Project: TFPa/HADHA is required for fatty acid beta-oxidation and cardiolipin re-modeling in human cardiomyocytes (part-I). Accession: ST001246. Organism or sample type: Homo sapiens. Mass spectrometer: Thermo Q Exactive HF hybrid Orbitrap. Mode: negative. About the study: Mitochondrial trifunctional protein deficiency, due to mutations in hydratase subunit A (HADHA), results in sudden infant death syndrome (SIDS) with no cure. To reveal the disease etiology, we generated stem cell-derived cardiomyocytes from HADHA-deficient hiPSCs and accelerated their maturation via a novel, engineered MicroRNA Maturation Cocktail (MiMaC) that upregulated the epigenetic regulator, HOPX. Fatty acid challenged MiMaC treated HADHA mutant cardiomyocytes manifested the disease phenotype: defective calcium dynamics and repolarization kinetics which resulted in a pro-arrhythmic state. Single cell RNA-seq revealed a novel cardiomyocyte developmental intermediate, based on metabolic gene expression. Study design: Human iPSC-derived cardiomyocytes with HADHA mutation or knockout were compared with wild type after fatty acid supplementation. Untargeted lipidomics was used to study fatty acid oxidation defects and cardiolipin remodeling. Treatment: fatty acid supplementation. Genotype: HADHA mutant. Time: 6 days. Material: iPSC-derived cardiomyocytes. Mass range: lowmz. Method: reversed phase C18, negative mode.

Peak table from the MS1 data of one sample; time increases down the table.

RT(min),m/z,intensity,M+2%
5.21,339.2000,1.5e5,-
5.21,255.0725,1.4e5,-
5.22,211.2271,1.8e5,-
5.23,822.4397,1.0e6,22
5.23,212.1291,7.6e5,-
5.23,180.6283,6.7e5,-
5.23,180.6334,3.6e5,-
5.23,180.8792,3.0e5,-
5.23,722.8626,2.2e5,-
5.23,785.5107,2.0e5,-
5.23,722.1468,1.8e5,-
5.23,180.8842,1.7e5,-
5.23,1054.7881,1.4e5,-
5.24,160.9728,1.6e5,-
5.24,215.8996,1.4e5,-
5.24,211.2292,1.4e5,-
5.24,212.9240,1.3e5,-
5.24,907.5644,1.2e5,-
5.25,715.5768,1.8e5,-
5.25,171.1018,1.4e5,-
5.26,777.6035,2.0e5,-
5.26,212.0965,1.2e5,-
5.27,828.5769,9.4e5,-
5.27,567.5109,3.1e5,-
5.29,187.1323,9.0e5,-
5.29,139.0059,3.3e5,-
5.29,802.5984,3.0e5,-
5.29,811.5264,2.8e5,-
5.29,311.1687,2.2e5,-
5.29,816.5192,1.5e5,-
5.30,187.1376,4.8e5,-
5.30,187.3831,4.0e5,-
5.30,367.2440,3.5e5,-
5.30,325.1842,3.1e5,-
5.30,933.5807,2.7e5,-
5.30,830.5332,2.3e5,-
5.30,802.5611,2.2e5,-
5.30,187.3884,2.1e5,-
5.30,748.9167,2.1e5,-
5.30,116.9196,1.3e5,-
5.31,212.0199,8.2e5,-
5.32,211.2272,2.2e5,-
5.32,383.1746,1.8e5,-
5.32,239.0954,1.1e5,-
5.32,212.1327,7.2e5,-
5.32,369.2412,1.3e5,-
5.33,198.1442,2.3e5,-
5.33,874.5807,1.3e5,-
5.34,894.6244,2.9e5,-
5.34,533.4223,2.8e5,-
5.34,302.0884,2.6e5,-
5.34,826.5985,2.5e5,-
5.34,577.4148,2.4e5,-
5.34,855.5963,2.2e5,-
5.34,619.4620,1.9e5,-
5.34,114.9350,1.8e5,-
5.34,578.4175,1.7e5,-
5.34,815.6297,1.7e5,-
5.34,828.6128,1.7e5,-
5.34,118.3499,1.6e5,-
5.34,198.1497,1.4e5,-
5.35,567.5111,5.8e5,-
5.35,509.3769,1.9e5,-
5.35,208.3503,1.6e5,-
5.35,584.5013,1.6e5,-
5.35,687.5449,1.4e5,-
5.35,796.5492,1.4e5,-
5.35,210.1445,1.3e5,-
5.36,212.0558,2.0e5,-
5.36,557.4824,1.7e5,-
5.36,866.5927,1.4e5,-
5.36,253.2171,1.3e5,-
5.37,795.5523,1.6e5,-
5.38,212.0169,7.8e5,-
5.38,714.5091,3.9e5,-
5.38,208.3519,1.5e5,-
5.38,215.8960,1.4e5,-
5.38,212.0490,1.3e5,-
5.39,760.5302,2.6e5,-
5.39,818.1609,2.5e5,-
5.39,728.5240,2.1e5,-
5.39,201.1444,1.4e5,-
5.39,900.5965,1.9e5,-
5.40,744.5543,6.7e5,-
5.40,710.5132,6.2e5,-
5.40,204.6542,4.3e5,-
5.40,204.8989,4.0e5,-
5.40,185.1312,1.7e5,-
5.40,331.2671,1.6e5,-
5.40,764.5239,1.3e5,-
5.41,204.6480,8.3e5,-
5.41,819.6865,2.4e5,-
5.41,204.9050,2.3e5,-
5.41,819.0032,2.1e5,-
5.41,181.1325,1.7e5,-
5.42,304.2427,2.2e5,-
5.42,211.2299,1.4e5,-
5.43,212.1307,8.0e5,-
5.43,212.9241,1.4e5,-
5.44,212.9258,2.2e5,-
5.45,178.0613,1.5e5,-
5.47,854.5922,1.0e6,15
5.47,690.5084,8.1e5,7
5.47,762.5443,2.9e5,-
5.47,770.5670,1.7e5,-
5.47,465.3257,1.4e5,-
5.47,533.4061,1.1e5,-
5.47,894.6246,6.1e5,-
5.47,132.0555,2.0e5,-
5.47,211.1521,1.8e5,-
5.47,191.6350,1.2e5,-
5.48,621.5213,4.3e5,-
5.48,149.1315,2.7e5,-
5.48,791.6296,2.3e5,-
5.48,926.6118,1.8e5,-
5.48,880.6085,1.8e5,-
5.48,828.6130,1.5e5,-
5.48,149.1351,1.4e5,-
5.48,117.0446,1.2e5,-
5.48,149.3824,1.1e5,-
5.49,696.4881,4.7e5,-
5.49,316.1040,4.4e5,-
5.49,434.3381,1.6e5,-
5.49,145.6276,1.5e5,-
5.49,820.5630,1.4e5,-
5.49,812.5454,1.4e5,-
5.49,133.0396,1.3e5,-
5.50,912.5961,1.8e5,-
5.51,144.0556,2.5e5,-
5.51,211.2291,1.5e5,-
5.51,592.3642,1.2e5,-
5.51,212.9287,1.2e5,-
5.52,786.6113,1.3e5,-
5.52,282.2520,1.3e5,-
5.52,812.5839,1.2e5,-
5.53,179.1310,1.4e5,-
5.54,798.5274,1.7e5,-
5.54,212.0198,7.4e5,-
5.54,223.0278,4.2e5,-
5.54,826.5983,3.5e5,-
5.54,901.6190,3.2e5,-
5.54,166.0396,1.6e5,-
5.54,149.0085,1.5e5,-
5.54,241.0561,1.3e5,-
5.54,240.0587,1.3e5,-
5.54,297.0470,1.3e5,-
5.54,816.4500,1.2e5,-
5.55,167.0365,1.3e5,-
5.56,762.5418,3.3e5,-
5.56,383.1746,1.8e5,-
5.56,849.5465,1.6e5,-
5.57,191.6349,4.0e5,-
5.57,867.4681,2.8e5,-
5.57,191.6405,2.0e5,-
5.57,619.4619,2.0e5,-
5.57,191.8857,1.8e5,-
5.57,329.1910,1.5e5,-
5.58,212.0556,2.7e5,-
5.58,325.1842,2.1e5,-
5.58,269.2486,1.8e5,-
5.58,625.5167,3.8e5,-
5.58,562.5211,1.6e5,-
5.59,866.4658,5.1e5,-
5.59,136.8905,4.3e5,-
5.59,794.5621,3.8e5,-
5.59,745.5501,3.1e5,-
5.59,848.5430,2.7e5,-
5.59,394.2630,2.1e5,-
5.59,598.4974,2.0e5,-
5.59,135.8936,1.9e5,-
5.59,722.5060,1.7e5,-
5.59,156.9800,1.7e5,-
5.59,311.1686,1.4e5,-
5.59,339.1999,1.1e5,-
5.60,212.1335,7.3e5,-
5.60,834.5276,1.6e5,-
5.60,116.9197,1.2e5,-
5.62,114.9350,2.0e5,-
5.62,780.5570,1.6e5,-
5.62,212.0967,1.3e5,-
5.62,465.3264,1.3e5,-
5.62,133.0508,1.2e5,-
5.62,212.0999,1.2e5,-
5.62,776.5827,9.9e5,-
5.62,824.5435,2.5e5,-
5.62,842.4651,2.1e5,-
5.62,185.6350,1.5e5,-
5.62,297.2434,1.2e5,-
5.62,379.2790,1.1e5,-
5.63,762.5688,3.4e5,-
5.63,810.5278,2.2e5,-
5.63,806.5913,1.3e5,-
5.64,212.0159,7.5e5,-
5.64,842.5909,4.6e5,-
5.64,109.0395,3.4e5,-
5.64,403.3065,1.4e5,-
5.64,331.2673,1.3e5,-
5.64,420.3231,1.3e5,-
5.64,146.0349,1.2e5,-
5.65,106.0398,4.4e5,-
5.65,145.0508,1.4e5,-
5.65,112.9844,1.4e5,-
5.66,136.0505,1.1e5,-
5.66,788.5826,6.9e5,-
5.66,855.6324,1.3e5,-
5.66,818.5328,1.1e5,-
5.67,850.4709,2.0e5,-
5.67,159.0665,1.8e5,-
5.67,255.0725,1.7e5,-
5.68,212.0554,2.1e5,-
5.68,698.5109,1.4e5,-
5.68,824.4553,1.2e5,-
5.70,854.6285,3.1e5,-
5.70,145.3815,3.6e5,-
5.70,620.5376,3.5e5,-
5.70,148.8892,2.4e5,-
5.70,145.3852,2.2e5,-
5.70,114.9350,2.1e5,-
5.70,145.6325,1.5e5,-
5.71,764.5823,6.1e5,-
5.71,148.8854,4.8e5,-
5.71,838.5977,2.3e5,-
5.71,149.1363,2.0e5,-
5.71,636.5329,1.8e5,-
5.71,187.6362,1.7e5,-
5.71,595.8098,1.6e5,-
5.71,693.5097,1.6e5,-
5.71,441.3948,1.5e5,-
5.71,931.9196,1.4e5,-
5.71,226.0906,1.3e5,-
5.71,149.1399,1.1e5,-
5.72,856.6080,1.1e6,18
5.72,852.6136,5.6e5,-
5.72,832.6075,4.3e5,-
5.72,832.5485,2.9e5,-
5.72,493.3589,2.4e5,-
5.72,304.2447,1.9e5,-
5.72,595.2800,1.6e5,-
5.72,806.5328,1.4e5,-
5.73,828.6138,6.8e5,-
5.73,120.0555,3.8e5,-
5.73,814.5984,2.2e5,-
5.73,211.2273,2.1e5,-
5.73,212.9252,2.1e5,-
5.73,754.5422,1.7e5,-
5.74,212.1306,8.2e5,-
5.74,157.0509,1.8e5,-
5.75,212.0195,8.2e5,-
5.75,778.5649,2.8e5,-
5.75,208.3518,1.5e5,-
5.75,215.8965,1.4e5,-
5.76,329.1912,1.7e5,-
5.78,882.6239,2.2e5,-
5.78,212.9269,1.6e5,-
5.78,872.5971,1.4e5,-
5.79,896.6400,6.4e5,17
5.79,121.0395,1.8e5,-
5.79,780.5671,1.6e5,-
5.79,379.2689,1.1e5,-
5.80,212.0555,1.8e5,-
5.80,116.9333,1.2e5,-
5.80,212.0161,7.3e5,-
5.80,212.1284,6.2e5,-
5.81,854.6289,3.6e5,-
5.81,768.5192,2.3e5,-
5.82,830.6292,3.5e5,-
5.82,114.9350,2.1e5,-
5.82,840.6143,1.5e5,-
5.82,607.5426,1.5e5,-
5.82,134.0712,1.2e5,-
5.82,149.1351,1.1e5,-
5.83,792.5557,4.5e5,-
5.83,212.0590,4.3e5,-
5.83,782.5327,3.7e5,-
5.83,149.1315,2.4e5,-
5.83,152.6354,2.3e5,-
5.83,635.5372,2.1e5,-
5.83,584.5263,4.2e5,-
5.83,855.6332,2.0e5,-
5.84,212.9257,2.4e5,-
5.84,175.1322,2.4e5,-
5.84,211.2291,2.3e5,-
5.84,212.0489,1.4e5,-
5.85,116.9273,6.0e5,-
5.85,212.1337,5.5e5,-
5.85,175.1369,1.5e5,-
5.85,601.5172,1.4e5,-
5.85,651.5324,1.3e5,-
5.86,115.9195,9.5e5,-
5.86,159.9746,6.7e5,-
5.86,101.9325,5.5e5,-
5.86,800.4547,4.8e5,-
5.86,136.8905,4.5e5,-
5.86,139.0059,3.7e5,-
5.86,156.9800,3.6e5,-
5.86,676.5286,2.4e5,-
5.86,241.2170,2.1e5,-
5.86,102.9307,1.7e5,-
5.86,369.2411,1.6e5,-
5.86,135.8936,1.4e5,-
5.86,166.0320,1.4e5,-
5.86,339.2000,1.2e5,-
5.87,850.4707,8.6e5,23
5.87,187.6362,8.0e5,-
5.87,832.5488,5.4e5,-
5.87,738.5455,4.8e5,-
5.87,394.2629,4.7e5,-
5.87,367.2440,4.2e5,-
5.87,187.6416,4.1e5,-
5.87,450.3152,4.1e5,-
5.87,187.8870,3.9e5,-
5.87,818.5332,3.5e5,-
5.87,325.1841,3.2e5,-
5.87,298.1299,3.1e5,-
5.87,577.4148,3.0e5,-
5.87,507.3748,2.9e5,-
5.87,311.1688,2.7e5,-
5.87,750.1732,2.5e5,-
5.87,359.1535,2.5e5,-
5.87,187.8923,2.3e5,-
5.87,619.4622,2.1e5,-
5.87,269.2486,2.0e5,-
5.87,465.3265,1.9e5,-
5.87,813.5416,1.8e5,-
5.87,730.5404,1.6e5,-
5.87,215.8991,1.4e5,-
5.87,672.4166,1.3e5,-
5.87,935.5955,1.3e5,-
5.87,304.2425,1.8e5,-
5.87,208.3513,1.5e5,-
5.89,114.9350,1.4e5,-
5.89,116.9196,1.4e5,-
5.90,255.0726,1.4e5,-
5.90,857.6120,5.0e5,-
5.90,826.4709,2.3e5,-
5.90,294.1793,1.5e5,-
5.90,882.6243,1.4e5,-
5.90,802.5757,1.2e5,-
5.90,181.6364,1.1e5,-
5.91,897.6429,1.6e5,-
5.91,743.6071,1.3e5,-
5.92,253.2170,1.3e5,-
5.92,803.6298,8.0e5,-
5.92,856.6082,7.2e5,-
5.92,843.6611,4.6e5,12
5.92,709.5199,3.3e5,-
5.92,808.5496,1.7e5,-
5.92,171.0665,1.6e5,-
5.92,704.5520,1.4e5,-
5.93,612.5321,3.8e5,-
5.93,829.6463,1.8e5,-
5.94,585.5134,2.6e5,-
5.95,212.0156,7.1e5,-
5.95,888.5958,2.0e5,-
5.95,212.9275,1.9e5,-
5.97,212.0557,2.3e5,-
5.97,331.2674,1.9e5,-
5.97,212.0999,1.1e5,-
5.98,212.1302,7.7e5,-
5.98,120.0555,3.7e5,-
5.98,208.3535,1.3e5,-
5.99,855.6668,2.8e5,-
5.99,127.0001,8.4e5,-
5.99,869.6765,7.8e5,19
5.99,854.6291,2.6e5,-
5.99,779.5797,2.1e5,-
5.99,764.5604,2.0e5,-
6.00,738.5458,3.2e5,-
6.00,914.6117,2.9e5,-
6.00,822.5798,2.3e5,40
6.00,928.6283,1.9e5,-
6.02,212.0968,1.4e5,-
6.02,212.9277,1.4e5,-
6.03,796.5782,5.2e5,-
6.03,192.1389,3.3e5,-
6.03,850.5603,3.0e5,-
6.03,144.0556,2.7e5,-
6.03,619.4620,2.3e5,-
6.03,286.1116,2.3e5,-
6.03,211.2273,1.8e5,-
6.03,192.1444,1.8e5,-
6.03,211.6563,1.6e5,-
6.03,192.3899,1.5e5,-
6.03,606.5479,1.3e5,-
6.03,171.1381,1.2e5,-
6.03,199.1699,1.1e5,-
6.04,212.0194,8.1e5,-
6.04,212.9260,1.7e5,-
6.04,578.4174,1.4e5,-
6.04,304.2489,1.3e5,-
6.04,599.4898,1.1e5,-
6.05,612.5324,4.0e5,-
6.05,709.5205,2.9e5,-
6.05,585.5136,2.5e5,49
6.05,868.4819,2.0e5,-
6.05,549.5362,1.7e5,-
6.05,341.1275,1.3e5,-
6.05,915.6154,1.2e5,-
6.05,714.5452,2.7e5,-
6.05,434.3384,2.3e5,-
